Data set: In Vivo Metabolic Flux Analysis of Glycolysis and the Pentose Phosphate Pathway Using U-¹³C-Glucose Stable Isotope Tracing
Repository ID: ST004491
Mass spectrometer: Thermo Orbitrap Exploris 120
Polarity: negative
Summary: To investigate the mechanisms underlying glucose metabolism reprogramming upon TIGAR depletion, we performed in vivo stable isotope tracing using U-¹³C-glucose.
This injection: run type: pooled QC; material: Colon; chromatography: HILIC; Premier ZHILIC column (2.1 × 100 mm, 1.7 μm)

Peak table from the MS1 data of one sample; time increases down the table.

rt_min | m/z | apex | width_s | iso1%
1.31 | 423.0517 | 1.6e5 | 2 | 32
1.31 | 435.0200 | 1.4e5 | 2 | -
1.31 | 436.0183 | 1.1e5 | 2 | -
1.31 | 437.0155 | 6.2e4 | 2 | -
1.31 | 499.0485 | 5.8e4 | 2 | -
1.31 | 646.2397 | 5.7e4 | 2 | -
1.31 | 689.1032 | 4.9e4 | 2 | -
1.31 | 483.0721 | 4.4e4 | 2 | 46
1.31 | 543.0820 | 4.4e4 | 2 | 40
1.31 | 473.9742 | 3.9e4 | 3 | -
1.31 | 483.0874 | 3.9e4 | 2 | -
1.31 | 662.2191 | 3.7e4 | 2 | -
1.31 | 458.0003 | 3.7e4 | 2 | -
1.31 | 457.0011 | 3.5e4 | 2 | -
1.31 | 472.9756 | 3.2e4 | 3 | -
1.31 | 553.0860 | 2.6e4 | 1 | -
1.31 | 515.0247 | 2.4e4 | 2 | -
1.31 | 654.0487 | 2.3e4 | 2 | -
1.31 | 860.0842 | 2.0e4 | 2 | -
1.32 | 575.0787 | 5.7e4 | 2 | -
1.32 | 657.0680 | 4.6e4 | 2 | -
1.32 | 635.0858 | 4.0e4 | 2 | -
1.32 | 591.0509 | 3.6e4 | 2 | -
1.32 | 593.0414 | 3.5e4 | 2 | -
1.32 | 559.1043 | 3.3e4 | 2 | -
1.32 | 594.0397 | 2.7e4 | 2 | -
1.32 | 673.0443 | 2.6e4 | 2 | -
1.32 | 820.2335 | 2.5e4 | 2 | 77
1.32 | 733.0940 | 2.2e4 | 2 | -
1.32 | 729.0666 | 2.0e4 | 2 | -
1.32 | 749.0675 | 2.0e4 | 2 | -
1.33 | 658.3949 | 6.3e4 | 4 | 33
1.33 | 630.3638 | 6.1e4 | 4 | 33
1.33 | 682.3070 | 2.5e4 | 3 | 43
1.33 | 764.3104 | 2.5e4 | 5 | 45
1.33 | 486.0082 | 5.4e4 | 3 | 50
1.33 | 445.0551 | 5.0e4 | 3 | 16
1.33 | 546.0167 | 4.3e4 | 3 | -
1.33 | 406.9936 | 4.2e4 | 4 | 37
1.33 | 435.0483 | 4.2e4 | 4 | -
